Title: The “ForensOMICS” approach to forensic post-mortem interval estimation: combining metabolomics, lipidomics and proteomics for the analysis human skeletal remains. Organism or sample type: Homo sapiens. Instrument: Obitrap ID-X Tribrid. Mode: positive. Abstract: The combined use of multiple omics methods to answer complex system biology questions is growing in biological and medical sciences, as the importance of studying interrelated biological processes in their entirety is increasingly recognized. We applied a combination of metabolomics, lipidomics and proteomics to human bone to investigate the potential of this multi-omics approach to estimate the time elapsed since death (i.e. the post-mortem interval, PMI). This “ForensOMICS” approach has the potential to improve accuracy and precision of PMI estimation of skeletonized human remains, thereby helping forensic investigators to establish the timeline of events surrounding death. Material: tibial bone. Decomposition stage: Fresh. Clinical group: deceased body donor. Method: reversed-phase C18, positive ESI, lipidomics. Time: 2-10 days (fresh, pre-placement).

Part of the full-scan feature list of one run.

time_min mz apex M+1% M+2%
6.31 591.4993 1.5e6 - -
6.31 830.6702 7.9e5 - -
6.31 984.7246 6.8e5 - -
6.31 891.7113 6.7e5 - -
6.32 994.7549 4.3e6 52 -
6.32 968.7372 3.0e6 - -
6.32 810.6455 2.8e6 - -
6.32 626.5363 2.8e6 53 -
6.32 908.7182 2.5e6 68 -
6.32 780.6354 2.5e6 51 -
6.32 1008.7397 2.4e6 65 -
6.32 808.6666 2.4e6 - -
6.32 990.7963 2.4e6 - -
6.32 862.6761 2.4e6 53 -
6.32 1169.8540 2.3e6 - -
6.32 920.6879 2.2e6 - -
6.32 1184.8453 2.0e6 - -
6.32 815.6443 2.0e6 - -
6.32 1140.8191 2.0e6 - -
6.32 728.5893 1.9e6 - -
6.32 609.5096 1.9e6 - -
6.32 827.6005 1.7e6 48 -
6.32 834.6829 1.6e6 - -
6.32 1007.7954 1.6e6 - -
6.32 1005.7794 1.5e6 - -
6.32 631.4918 1.5e6 41 -
6.32 1022.7862 1.4e6 - -
6.32 959.7203 1.4e6 - -
6.32 902.6291 1.3e6 - -
6.32 786.6441 1.2e6 50 -
6.32 447.3843 1.2e6 - -
6.32 829.6156 1.2e6 - -
6.32 620.5338 1.2e6 - -
6.32 776.5746 1.1e6 - -
6.32 785.6332 1.1e6 - -
6.32 814.6773 9.7e5 - -
6.32 802.6389 9.7e5 58 -
6.32 785.5913 8.8e5 - -
6.32 612.7620 8.5e5 - -
6.32 997.6963 8.1e5 - -
6.32 999.7106 7.5e5 - -
6.32 841.6963 7.4e5 - -
6.32 843.6746 7.4e5 - -
6.32 973.6967 7.3e5 - -
6.32 790.6252 7.2e5 - -
6.32 867.7099 7.2e5 - -
6.32 820.6679 7.1e5 - -
6.32 901.7127 6.7e5 - -
6.32 1082.8053 6.6e5 - -
6.34 814.6406 4.4e6 - -
6.34 842.6700 1.7e6 - -
6.34 1023.7904 7.8e5 - -
6.34 835.6863 6.8e5 - -
6.34 645.4982 6.8e5 - -
6.35 885.7194 7.1e5 - -
6.36 706.5390 3.2e6 40 -
6.36 619.5302 2.9e6 - -
6.36 659.5193 2.1e6 43 -
6.36 809.6333 9.0e5 - -
6.36 989.6785 8.5e5 - -
6.36 944.7272 7.6e5 - -
6.36 636.5573 7.5e5 - -
6.36 779.0501 7.5e5 - -
6.36 552.3528 7.0e5 - -
6.36 592.5024 6.7e5 - -
6.37 601.5200 2.3e6 48 -
6.37 862.6257 1.7e6 48 -
6.38 567.3629 7.7e5 - -
6.39 787.5282 7.1e5 - -
6.42 636.5290 9.1e5 - -
6.42 537.6780 6.6e5 - -
6.43 698.3401 1.1e6 - -
6.43 708.8712 1.1e6 - -
6.43 909.6248 6.7e5 - -
6.44 722.5497 7.9e5 81 -
6.45 703.6331 1.8e6 36 -
6.45 793.5454 1.3e6 42 -
6.45 371.2659 8.9e5 - -
6.46 552.3531 6.7e5 - -
6.46 1080.7986 4.2e6 62 20
6.46 1124.8247 4.1e6 56 21
6.46 948.7191 4.0e6 - -
6.46 950.7287 3.7e6 - -
6.46 658.5113 3.5e6 - -
6.46 840.6560 3.2e6 57 -
6.46 760.2021 3.2e6 68 51
6.46 1037.7761 2.5e6 - -
6.46 879.6125 2.5e6 - -
6.46 1140.8200 2.4e6 - -
6.46 1052.7679 2.3e6 - -
6.46 1096.7940 2.2e6 69 -
6.46 964.7137 2.2e6 - -
6.46 635.5258 2.1e6 - -
6.46 977.7466 1.9e6 - -
6.46 790.5893 1.7e6 - -
6.46 1184.8461 1.4e6 94 -
6.46 778.6209 1.4e6 - -
6.46 973.7758 1.4e6 - -
6.46 764.6113 1.4e6 - -
6.46 768.6361 1.2e6 63 -
6.46 945.6527 1.2e6 111 -
6.46 771.6166 9.5e5 - -
6.46 757.0390 8.7e5 - -
6.46 959.7330 8.4e5 - -
6.46 924.6417 8.3e5 - -
6.46 1170.8576 7.7e5 - -
6.46 968.1675 7.6e5 - -
6.46 601.4717 7.0e5 - -
6.46 984.7219 6.6e5 - -
6.46 1001.7514 6.5e5 - -
6.47 782.5705 4.2e6 58 13
6.47 799.6493 4.0e6 - -
6.47 652.5523 3.1e6 51 -
6.47 806.6511 2.3e6 - -
6.47 657.5077 1.6e6 - -
6.47 763.6093 1.5e6 - -
6.47 887.6108 1.1e6 48 -
6.47 685.5666 7.8e5 - -
6.47 877.6643 7.1e5 - -
6.47 709.4465 6.9e5 - -
6.47 775.6079 6.6e5 - -
6.48 617.5149 1.1e6 - -
6.50 800.6530 1.2e6 - -
6.50 789.2336 6.8e5 - -
6.51 788.2331 7.2e5 - -
6.51 982.7049 7.2e5 - -
6.52 796.6675 1.5e6 57 -
6.52 824.6984 1.0e6 43 -
6.57 976.7452 2.7e6 - -
6.57 851.6804 2.3e6 - -
6.57 801.6239 7.4e5 - -
6.58 1194.8191 3.0e6 82 47
6.58 935.7378 2.5e6 - -
6.58 1004.7760 2.5e6 - -
6.58 972.7703 2.5e6 - -
6.58 789.6233 2.3e6 44 -
6.58 533.7192 2.0e6 - -
6.58 829.6171 1.9e6 53 -
6.58 784.6299 1.6e6 - -
6.58 957.7800 1.5e6 - -
6.58 834.6827 1.4e6 54 -
6.58 981.7004 1.1e6 - -
6.58 593.0895 1.1e6 - -
6.58 1000.7990 8.9e5 - -
6.58 627.5397 8.3e5 - -
6.58 609.5100 7.2e5 - -
6.58 775.4851 6.5e5 - -
6.61 823.6872 8.7e5 - -
6.62 700.2357 1.3e6 58 53
6.63 956.7752 3.2e6 - -
6.63 838.6766 2.0e6 - -
6.63 794.6518 1.8e6 - -
6.63 984.8040 1.8e6 34 -
6.63 999.7908 1.5e6 - -
6.63 807.6547 1.5e6 - -
6.63 881.1175 8.8e5 - -
6.63 1038.7777 8.3e5 - -
6.63 627.4377 8.0e5 - -
6.63 1000.7453 7.4e5 - -
6.63 1050.8530 7.3e5 - -
6.63 779.6230 7.2e5 - -
6.63 798.0006 6.6e5 - -
6.63 818.6499 6.5e5 - -
6.68 578.0797 1.8e6 - -
6.68 378.3594 7.2e5 - -
6.68 566.4784 6.9e5 - -
6.69 635.5256 1.1e6 - -
6.69 780.5520 1.0e6 52 -
6.69 554.0605 1.0e6 - -
6.69 616.9608 9.3e5 - -
6.70 638.9743 1.4e6 - -
6.70 508.3270 8.5e5 - -
6.71 513.8901 1.3e6 - -
6.71 637.1159 7.4e5 - -
6.74 986.7646 2.3e6 65 -
6.74 1140.8210 2.1e6 - -
6.74 932.7194 2.0e6 73 -
6.74 832.6679 1.3e6 - -
6.74 804.6370 1.1e6 - -
6.74 1082.8060 1.0e6 - -
6.74 1022.8246 1.0e6 68 -
6.74 795.6547 8.9e5 - -
6.74 937.6742 7.2e5 - -
6.74 859.1042 6.8e5 - -
6.74 946.6560 6.6e5 - -
6.75 492.4791 2.9e6 35 -
6.75 717.5920 1.6e6 52 -
6.75 959.7321 1.3e6 - -
6.75 941.7846 9.5e5 - -
6.75 583.7456 6.6e5 - -
6.77 784.5863 2.7e6 52 23
6.77 822.6837 1.3e6 49 -
6.77 833.6722 7.0e5 - -
6.78 510.4894 3.0e6 42 -
6.79 782.6144 7.1e5 - -
6.80 709.9484 7.4e5 - -
6.80 828.6851 7.3e5 - -
6.81 944.7220 6.7e5 - -
6.82 727.5742 1.5e6 - -
6.82 700.5710 1.2e6 - -
